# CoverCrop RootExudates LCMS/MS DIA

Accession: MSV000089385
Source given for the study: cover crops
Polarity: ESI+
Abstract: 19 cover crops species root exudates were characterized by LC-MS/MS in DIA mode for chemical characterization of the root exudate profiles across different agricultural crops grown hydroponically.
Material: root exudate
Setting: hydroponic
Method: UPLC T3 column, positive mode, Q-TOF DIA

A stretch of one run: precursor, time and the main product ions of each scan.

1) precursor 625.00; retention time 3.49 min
84.960; 23 / 91.054; 19 / 107.061; 27 / 108.081; 89 / 112.113; 26 / 121.090; 20 / 123.081; 21 / 164.108; 21
189.140; 16 / 201.047; 22 / 255.084; 21 / 274.182; 28 / 279.095; 23 / 287.111; 100 / 309.132; 17 / 313.072; 19
394.231; 92 / 395.234; 19 / 415.104; 18 / 433.205; 49 / 506.332; 18 / 617.149; 34

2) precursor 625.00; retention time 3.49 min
84.960; 18 / 91.055; 16 / 107.061; 17 / 108.081; 64 / 112.113; 21 / 121.065; 13 / 121.090; 18 / 123.081; 19
164.107; 20 / 201.047; 15 / 255.084; 16 / 274.180; 27 / 279.095; 19 / 287.111; 85 / 297.131; 14 / 309.132; 14
313.070; 17 / 394.231; 100 / 395.235; 18 / 415.103; 16 / 433.204; 41 / 617.147; 33

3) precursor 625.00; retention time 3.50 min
55.054; 21 / 77.039; 29 / 83.086; 17 / 84.960; 49 / 91.054; 25 / 95.086; 24 / 107.058; 21 / 108.081; 67
110.097; 17 / 112.112; 25 / 123.081; 17 / 164.108; 20 / 274.181; 30 / 279.096; 18 / 287.111; 95 / 313.072; 22
367.082; 16 / 394.232; 100 / 395.235; 18 / 415.103; 22 / 433.205; 35 / 617.149; 36

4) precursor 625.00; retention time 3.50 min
84.960; 20 / 95.086; 19 / 108.081; 46 / 112.112; 21 / 121.090; 19 / 164.107; 20 / 192.175; 20 / 274.180; 32
279.096; 19 / 283.061; 32 / 287.111; 95 / 313.071; 43 / 337.071; 29 / 367.082; 31 / 379.082; 20 / 394.231; 100
395.234; 20 / 397.092; 24 / 415.102; 40 / 433.204; 46 / 617.147; 80 / 618.151; 19

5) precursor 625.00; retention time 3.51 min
95.086; 23 / 108.081; 37 / 110.097; 20 / 112.112; 20 / 121.090; 21 / 164.107; 21 / 192.175; 22 / 274.181; 28
283.061; 41 / 287.111; 85 / 309.132; 24 / 313.071; 58 / 337.071; 41 / 367.082; 38 / 379.081; 25 / 394.232; 82
397.092; 34 / 415.103; 56 / 433.113; 19 / 433.205; 45 / 617.148; 100 / 618.152; 29

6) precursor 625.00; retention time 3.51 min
95.086; 22 / 108.081; 29 / 112.112; 20 / 121.090; 20 / 164.107; 17 / 192.175; 18 / 253.141; 18 / 274.181; 22
283.061; 39 / 287.111; 85 / 309.132; 25 / 313.071; 57 / 337.071; 42 / 367.082; 39 / 379.082; 26 / 394.232; 61
397.092; 33 / 415.103; 54 / 433.114; 20 / 433.204; 39 / 617.148; 100 / 618.152; 27

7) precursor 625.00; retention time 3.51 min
84.960; 20 / 95.086; 20 / 108.081; 28 / 112.112; 22 / 121.089; 20 / 253.141; 21 / 279.096; 19 / 283.060; 37
287.111; 96 / 295.115; 19 / 309.131; 29 / 313.071; 56 / 337.071; 41 / 367.081; 41 / 379.081; 25 / 394.231; 65
397.091; 31 / 415.103; 54 / 433.113; 20 / 433.205; 42 / 617.148; 100 / 618.151; 24

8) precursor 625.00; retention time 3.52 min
84.960; 18 / 91.055; 19 / 108.081; 21 / 112.112; 23 / 121.089; 19 / 123.081; 18 / 201.047; 17 / 229.070; 21
253.141; 18 / 283.061; 26 / 287.111; 100 / 295.115; 20 / 309.132; 27 / 313.071; 38 / 337.072; 28 / 367.082; 28
394.231; 56 / 397.092; 20 / 415.103; 38 / 433.205; 37 / 617.148; 72 / 618.152; 19

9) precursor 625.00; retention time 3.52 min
84.960; 17 / 91.054; 14 / 108.081; 15 / 112.112; 21 / 121.089; 15 / 123.081; 15 / 164.107; 13 / 201.047; 14
229.070; 20 / 253.141; 14 / 279.096; 18 / 287.111; 100 / 295.116; 20 / 309.132; 15 / 313.071; 17 / 337.072; 14
367.082; 14 / 394.231; 45 / 415.104; 18 / 433.205; 34 / 506.331; 15 / 617.148; 34

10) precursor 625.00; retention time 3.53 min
55.055; 10 / 77.039; 18 / 79.055; 10 / 84.960; 29 / 91.055; 17 / 93.070; 9 / 108.082; 14 / 112.113; 24
113.024; 13 / 121.091; 10 / 123.081; 12 / 201.047; 9 / 229.070; 15 / 253.142; 12 / 279.095; 11 / 287.112; 100
288.116; 12 / 295.117; 16 / 297.132; 9 / 394.232; 32 / 433.206; 27 / 617.150; 10

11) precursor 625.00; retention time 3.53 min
84.960; 11 / 91.054; 10 / 108.081; 10 / 112.112; 14 / 113.024; 10 / 121.091; 10 / 123.081; 11 / 131.074; 7
164.107; 8 / 201.047; 11 / 229.069; 16 / 253.142; 13 / 279.095; 11 / 287.111; 100 / 288.114; 12 / 295.115; 14
297.131; 8 / 394.231; 29 / 407.190; 6 / 433.204; 35 / 506.332; 12 / 539.269; 7

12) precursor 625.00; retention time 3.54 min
84.960; 11 / 91.054; 9 / 108.082; 9 / 112.112; 14 / 113.024; 11 / 121.089; 8 / 123.081; 10 / 164.107; 7
201.048; 9 / 229.070; 18 / 253.141; 14 / 279.095; 10 / 287.111; 100 / 288.115; 12 / 295.116; 15 / 297.132; 7
394.232; 34 / 395.235; 7 / 407.189; 7 / 433.205; 38 / 434.209; 7 / 506.332; 12

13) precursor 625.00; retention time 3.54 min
84.960; 12 / 91.055; 10 / 108.081; 9 / 112.113; 14 / 113.024; 12 / 121.090; 11 / 123.081; 10 / 131.074; 9
164.107; 8 / 201.048; 9 / 229.070; 19 / 253.141; 17 / 279.097; 10 / 287.111; 100 / 288.115; 11 / 295.116; 17
297.132; 8 / 394.232; 44 / 395.234; 8 / 407.188; 8 / 433.205; 43 / 506.332; 14

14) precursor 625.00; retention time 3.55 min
84.960; 13 / 91.054; 11 / 108.081; 10 / 112.113; 15 / 113.023; 11 / 121.090; 11 / 123.081; 12 / 131.073; 10
164.107; 10 / 201.047; 10 / 229.070; 22 / 253.142; 20 / 279.096; 13 / 287.111; 100 / 288.115; 12 / 295.116; 21
297.130; 9 / 394.231; 67 / 395.233; 12 / 407.190; 12 / 433.206; 41 / 506.331; 17

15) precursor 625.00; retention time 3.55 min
84.960; 12 / 91.055; 12 / 112.112; 18 / 113.024; 13 / 121.089; 13 / 123.081; 14 / 131.074; 16 / 164.108; 11
174.092; 10 / 201.047; 12 / 229.070; 26 / 253.142; 20 / 279.096; 12 / 287.111; 99 / 288.115; 11 / 295.116; 24
297.132; 10 / 394.232; 100 / 395.234; 18 / 407.190; 14 / 433.205; 32 / 506.331; 19

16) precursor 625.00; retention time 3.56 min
84.960; 12 / 91.055; 13 / 112.113; 18 / 121.089; 13 / 123.081; 13 / 131.073; 12 / 134.060; 12 / 164.107; 10
201.047; 13 / 215.127; 10 / 229.070; 27 / 253.105; 12 / 253.142; 15 / 279.094; 11 / 287.110; 74 / 295.116; 23
393.209; 16 / 394.231; 100 / 395.234; 18 / 407.189; 17 / 433.204; 19 / 506.331; 23

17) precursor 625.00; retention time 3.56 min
84.960; 15 / 91.054; 15 / 112.112; 21 / 121.091; 17 / 123.081; 15 / 131.074; 14 / 134.060; 16 / 164.107; 13
201.047; 12 / 215.126; 13 / 229.070; 30 / 253.105; 15 / 279.095; 14 / 287.111; 69 / 295.116; 29 / 297.131; 13
393.209; 31 / 394.231; 100 / 395.234; 18 / 407.189; 24 / 433.204; 13 / 506.331; 29

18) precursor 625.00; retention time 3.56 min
84.960; 18 / 91.055; 19 / 108.081; 15 / 112.113; 25 / 121.090; 21 / 123.081; 18 / 134.061; 20 / 164.107; 18
201.048; 15 / 215.126; 19 / 229.070; 35 / 253.106; 18 / 279.094; 17 / 287.111; 64 / 295.116; 37 / 297.132; 14
309.132; 15 / 393.210; 63 / 394.231; 100 / 395.234; 19 / 407.189; 36 / 506.331; 38

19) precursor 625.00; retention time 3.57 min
84.960; 17 / 91.055; 16 / 112.112; 23 / 121.089; 17 / 123.081; 18 / 134.060; 15 / 164.107; 18 / 201.047; 18
215.127; 20 / 223.095; 18 / 229.070; 30 / 253.105; 14 / 279.096; 17 / 287.111; 46 / 295.116; 39 / 297.131; 16
309.131; 18 / 393.209; 100 / 394.229; 82 / 395.231; 13 / 407.189; 42 / 506.331; 39

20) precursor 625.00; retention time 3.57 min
84.960; 11 / 91.054; 10 / 108.082; 9 / 112.113; 15 / 121.090; 13 / 123.081; 12 / 164.107; 11 / 201.048; 9
215.127; 13 / 223.095; 12 / 229.070; 17 / 279.094; 10 / 281.138; 8 / 287.111; 24 / 295.117; 28 / 297.132; 10
309.131; 14 / 393.210; 100 / 394.226; 49 / 395.230; 10 / 407.189; 32 / 506.331; 27

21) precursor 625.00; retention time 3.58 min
84.960; 7 / 91.055; 7 / 112.113; 10 / 121.090; 8 / 123.081; 8 / 164.107; 8 / 170.155; 6 / 201.047; 6
215.127; 7 / 223.095; 9 / 229.070; 11 / 279.093; 6 / 281.136; 6 / 287.111; 13 / 295.116; 21 / 297.131; 6
309.131; 11 / 393.210; 100 / 394.225; 38 / 395.229; 6 / 407.189; 24 / 506.332; 20

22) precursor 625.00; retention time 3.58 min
84.960; 6 / 91.055; 5 / 112.113; 8 / 121.089; 7 / 123.081; 6 / 164.107; 5 / 170.155; 6 / 190.159; 5
201.047; 5 / 223.094; 7 / 229.070; 9 / 279.095; 5 / 281.137; 5 / 287.110; 10 / 295.115; 16 / 297.131; 5
309.132; 8 / 393.210; 100 / 394.223; 35 / 395.226; 6 / 407.189; 17 / 506.332; 17

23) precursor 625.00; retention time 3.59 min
84.960; 4 / 91.054; 4 / 112.112; 6 / 121.090; 6 / 123.081; 5 / 164.107; 4 / 170.154; 4 / 190.160; 5
201.047; 4 / 223.094; 6 / 229.070; 7 / 279.094; 4 / 281.136; 4 / 287.110; 7 / 295.115; 14 / 309.131; 6
393.210; 100 / 394.223; 37 / 395.226; 6 / 407.189; 13 / 506.331; 19 / 507.333; 4

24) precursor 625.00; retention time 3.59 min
84.960; 4 / 91.054; 3 / 112.113; 5 / 121.089; 4 / 123.081; 4 / 133.086; 3 / 190.159; 4 / 201.047; 3
223.094; 4 / 229.070; 5 / 279.094; 3 / 281.136; 3 / 287.111; 6 / 295.116; 11 / 309.132; 6 / 393.210; 100
394.224; 38 / 395.227; 6 / 407.189; 11 / 409.184; 3 / 506.331; 21 / 507.334; 5

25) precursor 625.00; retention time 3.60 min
84.960; 3 / 91.054; 3 / 112.112; 5 / 121.089; 3 / 123.081; 4 / 133.087; 3 / 201.047; 3 / 223.095; 4
229.070; 4 / 279.096; 3 / 281.137; 2 / 287.111; 6 / 295.116; 10 / 309.131; 6 / 393.210; 100 / 393.410; 3
394.223; 35 / 395.227; 6 / 407.189; 9 / 409.183; 4 / 506.332; 20 / 507.334; 5

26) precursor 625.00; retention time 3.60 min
84.960; 3 / 91.055; 3 / 112.112; 5 / 121.090; 3 / 123.081; 4 / 133.086; 3 / 201.048; 3 / 215.127; 3
223.095; 3 / 229.071; 4 / 279.096; 3 / 287.111; 5 / 295.116; 10 / 309.132; 5 / 393.210; 100 / 393.410; 3
394.222; 32 / 395.227; 5 / 407.189; 8 / 409.183; 3 / 506.332; 17 / 507.334; 4

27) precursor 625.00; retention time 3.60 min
84.960; 2 / 91.054; 2 / 112.113; 4 / 123.081; 3 / 133.087; 3 / 215.127; 2 / 223.095; 3 / 229.071; 4
253.106; 2 / 279.096; 3 / 287.111; 5 / 295.116; 10 / 309.132; 5 / 362.242; 2 / 393.210; 100 / 393.411; 3
394.220; 25 / 395.223; 4 / 407.190; 7 / 409.184; 3 / 506.332; 13 / 507.335; 3

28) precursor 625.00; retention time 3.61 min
84.960; 3 / 91.055; 2 / 112.112; 4 / 123.081; 3 / 133.087; 3 / 201.048; 2 / 223.095; 3 / 229.070; 4
281.136; 2 / 287.111; 5 / 295.116; 11 / 309.132; 5 / 362.240; 3 / 393.210; 100 / 393.410; 3 / 394.218; 24
395.221; 3 / 407.189; 7 / 409.183; 3 / 506.331; 12 / 507.334; 3

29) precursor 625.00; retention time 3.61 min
84.960; 3 / 91.054; 2 / 112.112; 5 / 123.081; 3 / 133.087; 3 / 201.048; 2 / 223.095; 3 / 229.072; 4
279.094; 3 / 281.137; 3 / 287.111; 4 / 295.116; 10 / 309.131; 4 / 362.242; 5 / 393.210; 100 / 393.410; 3
394.218; 22 / 395.220; 3 / 407.189; 7 / 409.182; 3 / 506.332; 14 / 507.333; 3

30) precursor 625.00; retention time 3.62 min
84.960; 3 / 91.054; 2 / 112.112; 5 / 123.081; 3 / 133.087; 3 / 184.074; 2 / 223.095; 5 / 229.072; 4
279.094; 2 / 281.136; 4 / 287.110; 4 / 295.116; 10 / 309.131; 5 / 362.241; 7 / 393.209; 100 / 393.410; 3
394.218; 23 / 395.221; 4 / 407.188; 7 / 409.181; 3 / 506.332; 16 / 507.335; 4

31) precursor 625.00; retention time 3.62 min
84.960; 3 / 91.055; 3 / 112.112; 5 / 123.081; 3 / 133.086; 3 / 184.074; 3 / 201.047; 3 / 223.095; 5
229.072; 3 / 281.136; 5 / 287.111; 4 / 295.116; 8 / 309.131; 5 / 362.242; 7 / 393.210; 100 / 393.411; 3
394.220; 25 / 395.223; 4 / 407.190; 7 / 409.183; 3 / 506.332; 16 / 507.335; 4

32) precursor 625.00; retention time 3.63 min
84.960; 2 / 91.055; 2 / 112.112; 4 / 123.080; 3 / 133.086; 3 / 184.073; 4 / 201.047; 2 / 223.094; 5
229.071; 2 / 281.136; 4 / 287.110; 3 / 295.116; 6 / 309.132; 5 / 362.241; 7 / 393.209; 100 / 393.410; 3
394.221; 28 / 395.223; 4 / 407.188; 8 / 409.183; 3 / 506.331; 12 / 507.334; 3

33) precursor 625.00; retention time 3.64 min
89.060; 3 / 104.107; 3 / 112.112; 3 / 123.080; 2 / 133.086; 4 / 184.074; 4 / 223.094; 2 / 281.136; 2
295.116; 2 / 309.131; 5 / 349.184; 3 / 362.242; 5 / 393.209; 100 / 394.219; 26 / 395.216; 4 / 407.189; 12
409.183; 5 / 506.331; 4

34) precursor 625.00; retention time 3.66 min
84.960; 3 / 89.060; 2 / 91.055; 3 / 112.112; 4 / 123.081; 3 / 133.086; 3 / 149.023; 2 / 164.107; 2
181.084; 2 / 201.047; 2 / 279.094; 3 / 283.115; 2 / 309.131; 9 / 362.241; 18 / 363.245; 3 / 393.210; 100
393.410; 3 / 394.214; 18 / 395.215; 3 / 407.189; 6 / 409.182; 4 / 506.331; 4

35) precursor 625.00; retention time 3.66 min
84.960; 5 / 91.055; 5 / 112.112; 10 / 123.080; 6 / 149.024; 5 / 164.108; 4 / 181.085; 4 / 201.048; 5
216.062; 6 / 250.135; 5 / 265.107; 5 / 279.094; 6 / 283.116; 6 / 309.131; 13 / 331.137; 5 / 362.241; 38
363.244; 7 / 393.209; 100 / 394.214; 18 / 407.189; 6 / 409.185; 4 / 506.331; 9

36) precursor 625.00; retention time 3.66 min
84.960; 13 / 91.054; 11 / 112.112; 22 / 123.081; 12 / 164.107; 10 / 166.055; 10 / 181.084; 10 / 201.048; 10
216.062; 16 / 250.135; 13 / 265.105; 10 / 279.095; 10 / 283.116; 17 / 309.132; 17 / 331.136; 13 / 357.188; 10
362.242; 77 / 363.245; 13 / 393.210; 100 / 394.216; 19 / 506.332; 27 / 575.353; 10

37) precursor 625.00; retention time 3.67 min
84.960; 24 / 91.054; 25 / 112.112; 42 / 121.065; 17 / 123.081; 24 / 149.024; 20 / 164.108; 16 / 166.055; 22
181.084; 18 / 201.047; 23 / 216.062; 36 / 250.135; 33 / 265.106; 18 / 279.095; 25 / 283.117; 43 / 309.133; 19
331.138; 30 / 357.188; 23 / 362.242; 100 / 393.210; 73 / 506.332; 50 / 575.354; 22

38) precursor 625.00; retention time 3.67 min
84.960; 45 / 91.055; 46 / 112.112; 76 / 121.066; 28 / 123.081; 43 / 149.024; 31 / 164.107; 28 / 166.054; 38
181.084; 37 / 201.047; 34 / 216.061; 67 / 250.134; 54 / 265.106; 31 / 279.094; 41 / 283.117; 87 / 331.137; 51
357.188; 37 / 362.241; 100 / 393.210; 55 / 477.231; 30 / 506.331; 96 / 575.353; 34

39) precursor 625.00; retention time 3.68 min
84.960; 41 / 91.055; 41 / 112.112; 71 / 121.065; 27 / 123.081; 39 / 149.024; 39 / 164.107; 26 / 166.055; 35
181.084; 40 / 201.047; 35 / 216.061; 59 / 250.135; 43 / 273.131; 27 / 279.094; 39 / 283.116; 69 / 289.161; 30
331.137; 48 / 357.188; 31 / 362.241; 46 / 393.205; 28 / 477.230; 32 / 506.331; 100

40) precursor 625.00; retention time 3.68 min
84.960; 31 / 91.054; 31 / 112.113; 60 / 123.081; 29 / 149.024; 37 / 164.108; 21 / 181.084; 32 / 201.047; 27
216.061; 33 / 250.136; 22 / 273.132; 23 / 279.094; 28 / 283.116; 41 / 289.163; 33 / 301.127; 21 / 331.136; 33
357.189; 23 / 477.230; 31 / 493.300; 26 / 506.331; 100 / 507.333; 23 / 583.296; 21

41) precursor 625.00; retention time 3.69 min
84.960; 19 / 91.055; 18 / 112.112; 38 / 123.081; 20 / 149.024; 31 / 181.084; 21 / 201.047; 17 / 216.061; 16
253.105; 14 / 273.131; 17 / 279.094; 18 / 283.116; 14 / 289.163; 28 / 297.132; 15 / 301.127; 19 / 331.137; 19
357.189; 19 / 477.231; 25 / 493.300; 20 / 506.332; 100 / 507.334; 24 / 583.297; 14

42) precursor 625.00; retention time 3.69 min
84.960; 13 / 91.054; 13 / 112.112; 27 / 123.081; 13 / 149.023; 23 / 164.108; 9 / 181.084; 15 / 201.047; 11
229.087; 10 / 253.105; 11 / 273.131; 9 / 279.093; 12 / 289.163; 19 / 297.131; 11 / 301.126; 17 / 331.137; 13
357.187; 14 / 477.230; 21 / 493.300; 15 / 506.331; 100 / 507.334; 25 / 583.295; 10

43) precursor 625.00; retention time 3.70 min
84.960; 11 / 91.055; 11 / 112.113; 24 / 123.082; 13 / 149.024; 19 / 164.107; 8 / 181.085; 13 / 201.047; 10
221.082; 10 / 223.095; 9 / 229.087; 9 / 253.105; 11 / 279.094; 10 / 289.163; 16 / 297.132; 8 / 301.126; 14
331.136; 11 / 357.188; 13 / 477.230; 24 / 493.300; 10 / 506.332; 100 / 507.335; 26

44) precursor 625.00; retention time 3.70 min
84.960; 13 / 91.054; 12 / 112.112; 26 / 121.066; 9 / 123.080; 11 / 149.024; 17 / 164.107; 9 / 181.084; 11
201.047; 12 / 223.096; 10 / 229.086; 11 / 253.105; 14 / 279.093; 12 / 289.162; 15 / 301.126; 13 / 303.142; 12
311.147; 9 / 331.136; 11 / 357.188; 14 / 477.231; 33 / 506.331; 100 / 507.334; 26

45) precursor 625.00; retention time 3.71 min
84.960; 17 / 91.055; 18 / 112.112; 38 / 121.065; 14 / 123.081; 19 / 149.024; 19 / 164.108; 15 / 181.084; 17
201.048; 15 / 223.095; 13 / 229.087; 14 / 253.106; 24 / 279.094; 19 / 289.162; 17 / 295.116; 13 / 303.142; 18
311.148; 18 / 331.137; 14 / 357.189; 19 / 477.231; 48 / 506.331; 100 / 507.333; 26

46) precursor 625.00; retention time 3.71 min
84.960; 26 / 91.054; 22 / 112.112; 56 / 121.065; 19 / 123.081; 29 / 149.024; 21 / 164.107; 18 / 181.085; 23
201.048; 24 / 223.095; 17 / 253.105; 38 / 265.106; 18 / 279.095; 28 / 289.162; 20 / 295.117; 24 / 303.142; 22
311.146; 28 / 331.136; 20 / 357.187; 25 / 477.231; 76 / 506.331; 100 / 507.334; 25

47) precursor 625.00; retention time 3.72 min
84.960; 30 / 91.054; 28 / 112.112; 69 / 121.065; 23 / 123.081; 32 / 164.108; 22 / 181.084; 28 / 201.047; 26
223.094; 21 / 253.105; 53 / 265.106; 24 / 279.094; 32 / 283.152; 27 / 295.116; 29 / 311.148; 39 / 331.137; 24
357.189; 32 / 477.231; 100 / 478.237; 20 / 493.299; 21 / 505.300; 22 / 506.331; 81

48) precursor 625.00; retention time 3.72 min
84.960; 30 / 91.055; 26 / 112.112; 65 / 121.065; 20 / 122.097; 21 / 123.081; 32 / 164.108; 22 / 181.084; 22
201.047; 23 / 223.094; 21 / 253.105; 56 / 265.105; 24 / 279.094; 26 / 283.152; 28 / 289.162; 23 / 295.116; 29
311.146; 36 / 331.136; 26 / 357.188; 33 / 477.231; 100 / 493.301; 30 / 506.330; 64

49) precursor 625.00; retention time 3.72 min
84.960; 29 / 91.055; 31 / 112.113; 74 / 121.065; 26 / 122.097; 23 / 123.081; 33 / 164.108; 25 / 181.085; 25
201.047; 32 / 223.096; 24 / 253.105; 62 / 265.105; 35 / 279.094; 33 / 283.152; 28 / 289.163; 28 / 295.116; 31
311.147; 43 / 331.137; 30 / 357.188; 37 / 477.230; 100 / 493.301; 30 / 506.330; 76

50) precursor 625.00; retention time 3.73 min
84.960; 26 / 91.055; 25 / 112.112; 64 / 122.098; 18 / 123.081; 27 / 164.108; 24 / 181.084; 21 / 201.047; 24
253.105; 53 / 265.105; 26 / 279.094; 24 / 283.152; 23 / 289.162; 18 / 295.116; 29 / 311.148; 37 / 331.137; 26
357.188; 28 / 477.231; 80 / 478.235; 19 / 493.302; 21 / 506.332; 100 / 507.334; 23

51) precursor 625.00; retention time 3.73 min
84.960; 18 / 91.054; 20 / 112.112; 53 / 121.065; 16 / 122.097; 15 / 123.080; 19 / 164.107; 18 / 181.084; 17
201.047; 19 / 253.106; 47 / 265.105; 19 / 279.092; 16 / 283.152; 17 / 295.115; 24 / 311.147; 31 / 331.136; 20
357.189; 21 / 477.230; 66 / 478.235; 15 / 493.301; 15 / 506.331; 100 / 507.334; 25

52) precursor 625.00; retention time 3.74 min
84.960; 22 / 91.055; 19 / 112.112; 53 / 121.065; 18 / 122.097; 16 / 123.081; 25 / 132.045; 17 / 164.108; 19
181.084; 18 / 201.048; 18 / 253.106; 51 / 265.106; 18 / 279.094; 21 / 295.117; 33 / 311.147; 34 / 331.137; 21
355.173; 17 / 357.189; 20 / 477.231; 81 / 478.234; 18 / 506.331; 100 / 507.335; 24

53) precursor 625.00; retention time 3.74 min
84.960; 21 / 91.055; 21 / 112.112; 53 / 122.096; 17 / 123.081; 27 / 132.045; 23 / 164.107; 18 / 181.084; 20
201.047; 21 / 223.095; 17 / 253.105; 58 / 279.096; 25 / 295.116; 37 / 311.146; 39 / 331.136; 21 / 355.172; 17
357.188; 19 / 367.174; 18 / 477.231; 100 / 478.235; 21 / 506.331; 83 / 507.335; 20

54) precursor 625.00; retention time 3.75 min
84.960; 20 / 91.055; 22 / 112.112; 49 / 121.065; 15 / 123.081; 24 / 132.045; 27 / 164.107; 20 / 181.085; 20
201.047; 20 / 213.044; 16 / 223.095; 16 / 253.105; 52 / 279.096; 21 / 295.116; 30 / 311.147; 37 / 331.136; 17
347.168; 15 / 355.171; 16 / 367.172; 16 / 477.231; 100 / 478.234; 21 / 506.331; 47

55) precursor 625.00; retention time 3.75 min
84.961; 17 / 91.055; 17 / 112.112; 38 / 121.065; 15 / 123.081; 20 / 132.045; 19 / 149.024; 13 / 164.107; 17
181.084; 16 / 201.047; 14 / 213.044; 13 / 223.094; 13 / 253.105; 46 / 279.095; 17 / 295.116; 24 / 311.147; 31
331.137; 13 / 357.188; 13 / 367.173; 13 / 477.231; 100 / 478.235; 20 / 506.330; 19

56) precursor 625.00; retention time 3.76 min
84.960; 15 / 91.055; 15 / 112.113; 39 / 121.065; 12 / 122.096; 12 / 123.081; 20 / 132.045; 12 / 149.025; 13
164.108; 16 / 181.084; 14 / 200.071; 12 / 201.047; 15 / 223.094; 12 / 253.105; 46 / 279.095; 16 / 295.116; 22
311.147; 29 / 355.174; 12 / 357.188; 13 / 413.183; 12 / 477.231; 100 / 478.234; 21

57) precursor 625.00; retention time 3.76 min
84.960; 17 / 91.054; 14 / 112.112; 39 / 121.065; 14 / 122.097; 17 / 123.081; 23 / 149.024; 13 / 164.107; 17
175.075; 12 / 181.084; 17 / 201.047; 17 / 253.105; 47 / 279.095; 17 / 295.116; 24 / 311.147; 33 / 319.173; 16
355.172; 13 / 357.189; 13 / 363.199; 13 / 413.182; 16 / 477.231; 100 / 478.235; 19

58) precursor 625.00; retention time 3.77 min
84.960; 23 / 91.055; 22 / 112.112; 53 / 121.065; 22 / 122.096; 28 / 123.081; 31 / 149.025; 17 / 164.107; 28
175.075; 25 / 181.084; 23 / 201.047; 22 / 253.105; 65 / 279.095; 23 / 295.117; 31 / 311.147; 44 / 353.158; 17
355.171; 18 / 357.189; 21 / 363.199; 20 / 413.182; 22 / 477.231; 100 / 478.234; 21

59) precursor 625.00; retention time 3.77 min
84.960; 40 / 91.055; 38 / 112.112; 86 / 121.065; 32 / 121.091; 28 / 122.097; 62 / 123.081; 50 / 164.107; 45
175.075; 55 / 181.084; 47 / 201.046; 36 / 253.105; 100 / 279.095; 41 / 295.116; 59 / 311.147; 67 / 320.221; 33
355.173; 31 / 357.188; 35 / 363.200; 30 / 413.183; 37 / 451.216; 28 / 477.230; 93

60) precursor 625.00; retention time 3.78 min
84.960; 40 / 91.055; 42 / 112.112; 89 / 121.066; 40 / 122.097; 72 / 123.080; 50 / 164.107; 50 / 175.074; 67
181.084; 47 / 201.048; 41 / 211.095; 29 / 253.105; 100 / 279.094; 35 / 295.116; 68 / 311.147; 61 / 320.222; 33
341.159; 30 / 355.173; 33 / 357.188; 37 / 437.235; 34 / 451.216; 41 / 477.231; 48

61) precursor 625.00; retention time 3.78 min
84.960; 45 / 91.054; 36 / 112.112; 91 / 121.065; 34 / 122.096; 74 / 123.081; 52 / 146.070; 33 / 164.107; 56
175.074; 83 / 181.085; 56 / 201.048; 42 / 211.095; 30 / 253.105; 86 / 279.097; 47 / 295.116; 100 / 311.147; 60
320.222; 39 / 347.169; 30 / 355.174; 34 / 357.188; 43 / 437.235; 83 / 451.215; 53

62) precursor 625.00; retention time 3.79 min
84.960; 24 / 91.055; 21 / 112.112; 52 / 121.065; 23 / 122.097; 41 / 123.081; 32 / 146.071; 20 / 164.107; 31
175.074; 58 / 181.084; 30 / 201.048; 22 / 253.105; 45 / 279.097; 26 / 295.117; 72 / 311.146; 29 / 320.222; 20
353.159; 19 / 355.173; 21 / 357.188; 25 / 437.236; 100 / 451.215; 43 / 493.300; 25

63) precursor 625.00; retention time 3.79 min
84.960; 13 / 91.055; 13 / 112.112; 27 / 121.065; 12 / 122.097; 19 / 123.081; 19 / 146.071; 14 / 164.108; 19
175.074; 35 / 181.084; 17 / 201.047; 11 / 253.105; 21 / 279.094; 13 / 295.116; 45 / 311.147; 15 / 320.223; 11
355.173; 12 / 357.189; 15 / 437.236; 100 / 438.240; 18 / 451.216; 30 / 493.299; 18
